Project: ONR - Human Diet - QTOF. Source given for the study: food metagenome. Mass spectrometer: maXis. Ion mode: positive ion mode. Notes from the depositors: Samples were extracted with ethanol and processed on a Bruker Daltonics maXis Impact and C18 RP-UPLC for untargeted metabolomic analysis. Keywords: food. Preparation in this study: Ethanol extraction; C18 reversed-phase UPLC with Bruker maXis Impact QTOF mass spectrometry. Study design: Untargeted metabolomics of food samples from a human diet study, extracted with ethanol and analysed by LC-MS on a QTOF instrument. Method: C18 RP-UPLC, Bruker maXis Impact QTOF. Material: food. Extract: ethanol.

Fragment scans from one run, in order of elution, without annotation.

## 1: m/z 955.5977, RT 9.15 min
(337.274,1000)
(613.484,600)
(614.487,257)
(351.254,252)
(338.277,241)
(277.217,229)
(775.531,136)
(352.257,127)
(953.580,104)
(776.536,89)

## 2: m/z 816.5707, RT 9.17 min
(184.073,1000)
(631.570,254)
(632.568,103)
(185.077,55)
(759.533,52)
(337.274,46)

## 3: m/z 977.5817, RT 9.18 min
(977.581,1000)
(697.341,42)
(683.360,30)
(684.364,11)
(698.346,11)
(337.277,10)
(815.543,6)
(816.536,6)
(699.359,6)
(681.337,5)

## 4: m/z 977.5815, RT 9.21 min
(977.583,1000)
(697.337,40)
(834.530,29)
(683.375,28)
(575.512,23)
(836.549,22)
(277.216,21)
(782.620,20)
(341.305,19)
(699.348,19)

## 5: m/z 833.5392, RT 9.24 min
(184.074,1000)
(833.537,690)
(650.587,68)
(521.303,56)
(185.077,46)
(831.535,43)

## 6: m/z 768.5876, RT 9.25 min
(184.074,1000)
(709.512,175)
(146.982,157)
(768.588,156)
(707.496,119)
(195.002,115)
(766.571,90)
(710.519,70)
(185.077,57)
(708.502,55)

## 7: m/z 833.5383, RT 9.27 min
(184.074,1000)
(833.538,799)
(521.316,79)
(650.582,64)
(553.299,61)
(774.578,51)
(208.000,43)
(651.600,42)
(831.519,40)

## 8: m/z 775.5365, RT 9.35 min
(184.073,1000)
(613.482,187)
(614.488,112)
(603.535,100)
(185.078,86)
(772.622,56)
(195.004,46)
(604.539,41)

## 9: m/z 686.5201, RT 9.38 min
(262.253,1000)
(263.259,267)
(506.451,117)
(488.448,111)
(280.269,70)
(244.226,50)
(250.250,50)
(489.448,46)
(668.516,44)
(137.055,40)

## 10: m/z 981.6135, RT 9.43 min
(979.598,1000)
(981.609,378)

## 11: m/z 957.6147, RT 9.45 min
(337.274,1000)
(353.269,525)
(615.499,449)
(279.232,285)
(338.277,265)
(616.502,220)
(954.585,179)
(953.581,158)
(955.591,132)
(354.274,103)

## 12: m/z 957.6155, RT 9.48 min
(337.274,1000)
(353.268,590)
(615.498,474)
(954.584,427)
(955.590,336)
(953.578,315)
(279.232,312)
(338.278,250)
(616.502,216)
(354.274,113)

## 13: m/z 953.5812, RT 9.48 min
(337.275,1000)
(953.579,874)
(353.269,476)
(615.499,458)
(279.232,231)
(616.503,167)
(338.280,129)
(777.547,111)
(354.274,99)
(261.222,87)

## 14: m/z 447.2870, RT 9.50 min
(447.286,1000)
(188.045,282)
(445.364,90)
(226.059,44)
(184.892,44)
(243.096,40)
(189.055,38)
(115.074,31)

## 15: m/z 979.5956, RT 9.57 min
(979.598,1000)
(977.588,82)
(768.584,66)
(186.071,55)

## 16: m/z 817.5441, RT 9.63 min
(817.543,1000)
(184.073,256)
(521.308,77)
(631.561,44)
(537.304,40)
(185.077,23)
(337.276,20)
(522.311,18)
(538.302,13)
(186.079,13)

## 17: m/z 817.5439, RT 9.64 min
(817.543,1000)
(521.309,93)
(184.073,67)
(537.302,47)
(522.310,32)
(631.563,10)
(538.310,9)
(337.274,8)
(523.316,8)
(815.525,8)

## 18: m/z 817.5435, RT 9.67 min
(817.544,1000)
(184.073,105)
(537.304,96)
(521.310,89)
(522.310,27)
(538.307,24)
(631.567,23)
(185.076,13)
(632.569,9)
(319.223,7)

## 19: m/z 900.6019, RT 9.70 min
(900.602,1000)
(738.554,16)
(782.470,11)
(184.073,10)
(818.540,9)
(597.490,9)
(783.473,7)
(768.589,7)
(365.109,7)
(601.532,7)

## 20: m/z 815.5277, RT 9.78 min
(815.527,1000)
(184.073,812)
(535.288,93)
(521.309,83)
(185.077,57)
(631.565,55)

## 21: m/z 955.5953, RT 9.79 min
(955.594,1000)
(337.273,260)
(815.528,187)
(355.285,170)
(617.509,110)
(338.275,89)
(816.535,88)
(339.289,86)
(184.073,74)
(618.516,63)

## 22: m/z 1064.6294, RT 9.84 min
(599.503,1000)
(600.507,448)
(818.533,166)
(262.254,142)
(562.520,125)
(819.535,125)
(220.035,123)
(601.515,83)
(466.133,59)
(1064.641,59)

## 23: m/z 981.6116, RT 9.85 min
(981.612,1000)
(815.527,60)
(816.541,56)
(184.075,41)
(685.381,39)
(979.617,34)
(284.815,27)
(342.771,26)
(671.488,25)
(601.447,23)

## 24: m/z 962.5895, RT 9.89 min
(962.589,1000)
(681.346,89)
(683.359,74)
(682.350,32)
(684.365,20)
(799.532,18)

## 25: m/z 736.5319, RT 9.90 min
(736.534,1000)
(304.264,67)
(184.074,47)
(306.279,17)
(305.268,14)
(302.248,7)
(482.296,6)
(123.045,6)
(320.263,5)
(733.486,5)

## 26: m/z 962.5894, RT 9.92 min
(962.589,1000)
(681.346,100)
(683.361,67)
(682.348,34)
(684.367,22)
(799.534,20)

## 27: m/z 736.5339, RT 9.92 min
(736.534,1000)
(184.073,42)
(304.265,36)
(306.274,11)
(305.270,11)
(482.305,10)
(734.561,6)
(320.262,5)
(302.251,5)

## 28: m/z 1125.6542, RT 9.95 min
(1125.653,1000)
(963.600,32)
(845.415,23)
(962.577,22)
(736.538,17)
(961.584,17)
(337.273,16)
(801.557,11)
(964.615,11)
(846.423,11)

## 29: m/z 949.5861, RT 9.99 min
(949.587,1000)
(683.363,60)
(669.348,40)
(670.346,19)
(608.500,10)
(684.365,9)
(305.976,9)
(324.258,9)
(121.101,7)
(947.497,7)

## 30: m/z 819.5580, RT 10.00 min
(819.559,1000)
(184.073,248)
(817.544,117)
(631.565,107)
(523.322,77)
(632.571,53)
(537.305,46)
(524.331,35)
(538.303,20)
(192.004,20)

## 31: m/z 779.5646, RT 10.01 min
(184.073,1000)
(617.515,645)
(339.289,413)
(618.516,290)
(335.259,213)
(457.230,205)
(261.222,144)
(615.500,122)
(599.505,117)
(337.272,110)

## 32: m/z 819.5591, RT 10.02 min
(817.543,1000)
(819.556,351)
(184.073,90)
(521.310,77)
(537.302,69)
(631.568,41)

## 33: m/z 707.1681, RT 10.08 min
(707.169,1000)
(355.069,74)
(357.068,63)
(356.072,50)
(223.064,50)
(299.062,41)
(225.056,35)
(301.061,32)
(361.027,31)
(359.026,31)

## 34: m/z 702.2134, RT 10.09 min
(355.070,1000)
(299.062,449)
(223.065,406)
(359.028,361)
(356.068,358)
(285.009,338)
(429.092,235)
(357.069,197)
(281.050,191)
(371.100,187)

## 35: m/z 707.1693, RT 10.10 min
(707.168,1000)
(357.068,104)
(355.069,72)
(184.073,48)
(358.070,47)
(223.064,41)
(705.518,39)
(360.028,38)
(361.024,33)
(299.061,31)

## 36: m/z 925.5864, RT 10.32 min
(925.585,1000)
(683.359,51)
(923.768,43)
(684.363,21)
(669.352,15)
(921.999,14)
(645.353,13)
(337.275,12)
(85.028,10)
(184.071,10)

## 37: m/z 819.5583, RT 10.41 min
(819.559,1000)
(184.074,298)
(631.565,94)
(537.303,80)
(523.324,70)
(816.553,44)
(524.327,43)
(632.560,40)
(185.076,33)
(198.972,29)

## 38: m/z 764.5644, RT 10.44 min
(764.566,1000)
(184.074,675)
(185.074,42)
(762.597,38)

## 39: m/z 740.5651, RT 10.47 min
(740.568,1000)
(184.074,765)
(262.253,539)
(544.509,239)
(562.523,126)
(263.255,126)
(280.261,101)
(250.255,89)
(737.477,84)
(300.290,82)

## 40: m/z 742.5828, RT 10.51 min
(184.073,1000)
(262.253,775)
(544.509,183)
(263.256,172)
(562.521,113)
(250.253,85)
(280.264,79)
(724.570,68)
(545.512,62)
(546.518,46)

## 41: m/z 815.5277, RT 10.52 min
(184.074,1000)
(815.527,224)
(631.568,80)
(185.076,48)

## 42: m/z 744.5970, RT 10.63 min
(564.535,1000)
(184.073,419)
(565.539,411)
(582.546,297)
(282.280,233)
(300.289,122)
(583.548,116)
(264.269,110)
(566.541,83)
(546.523,59)

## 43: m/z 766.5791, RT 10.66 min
(766.580,1000)
(184.074,153)
(590.551,89)
(164.009,33)
(763.510,26)
(591.565,24)
(608.558,21)
(282.279,16)
(185.077,15)
(720.458,14)

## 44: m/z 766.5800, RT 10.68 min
(766.581,1000)
(184.074,179)
(590.548,60)
(763.519,45)
(185.073,40)
(622.486,30)
(763.606,23)
(164.007,23)
(337.271,23)
(338.278,22)

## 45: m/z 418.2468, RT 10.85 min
(151.075,1000)
(150.067,236)
(416.364,231)
(191.106,179)
(152.081,117)
(177.092,62)

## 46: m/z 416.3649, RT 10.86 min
(151.075,1000)
(416.365,335)
(150.068,268)
(191.107,243)
(152.081,155)
(177.091,64)
(123.081,50)
(122.072,41)

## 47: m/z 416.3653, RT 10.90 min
(151.075,1000)
(150.069,386)
(191.107,282)
(416.367,248)
(152.079,179)
(123.081,107)
(165.092,66)
(177.094,60)
(413.328,57)
(122.074,44)

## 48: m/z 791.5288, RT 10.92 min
(791.527,1000)
(184.073,228)
(535.289,96)
(511.286,66)
(615.493,44)
(536.295,38)
(789.552,19)
(788.610,19)
(512.293,18)
(185.076,12)

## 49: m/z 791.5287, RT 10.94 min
(791.528,1000)
(184.073,208)
(789.549,146)
(535.289,142)
(511.288,83)
(615.495,35)
(536.289,29)
(616.498,24)
(512.292,23)
(185.077,23)

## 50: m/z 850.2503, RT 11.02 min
(355.070,1000)
(356.071,363)
(371.101,361)
(429.087,311)
(359.028,290)
(299.062,269)
(223.063,248)
(357.068,186)
(285.010,170)
(341.018,139)

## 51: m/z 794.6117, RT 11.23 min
(794.611,1000)
(184.074,17)
(195.003,11)
(484.324,9)
(792.564,7)
(791.566,7)
(335.182,6)
(791.513,5)
(185.077,5)

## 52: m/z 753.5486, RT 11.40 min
(753.547,1000)
(306.282,110)
(576.568,66)
(322.275,65)
(237.106,42)
(608.511,42)
(433.238,36)
(184.075,35)
(223.094,34)
(253.105,34)

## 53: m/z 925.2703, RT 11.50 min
(355.070,1000)
(371.100,434)
(429.089,347)
(356.071,305)
(359.027,258)
(357.068,237)
(430.090,192)
(299.062,191)
(223.063,165)
(372.101,161)

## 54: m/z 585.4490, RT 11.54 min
(585.448,1000)
(529.387,65)
(209.080,28)
(123.041,26)
(306.277,25)
(583.362,24)
(583.291,20)
(237.107,20)
(583.491,20)
(582.362,20)

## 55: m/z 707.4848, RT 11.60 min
(639.496,1000)
(640.500,523)
(705.520,129)
(705.390,100)
(707.489,99)
(641.507,87)
(197.077,77)
(277.180,70)
(255.120,68)
(669.407,63)

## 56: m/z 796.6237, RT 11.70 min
(796.628,1000)
(123.040,95)
(195.000,83)
(341.304,70)
(311.179,67)
(181.085,65)
(197.082,60)
(323.149,56)
(794.502,54)
(262.253,54)

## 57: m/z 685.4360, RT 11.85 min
(685.436,1000)
(683.431,7)

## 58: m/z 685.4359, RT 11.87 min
(685.436,1000)

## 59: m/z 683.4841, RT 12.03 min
(615.496,1000)
(616.500,350)
(617.502,133)

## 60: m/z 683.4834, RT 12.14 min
(615.495,1000)
(616.497,519)
(617.502,75)
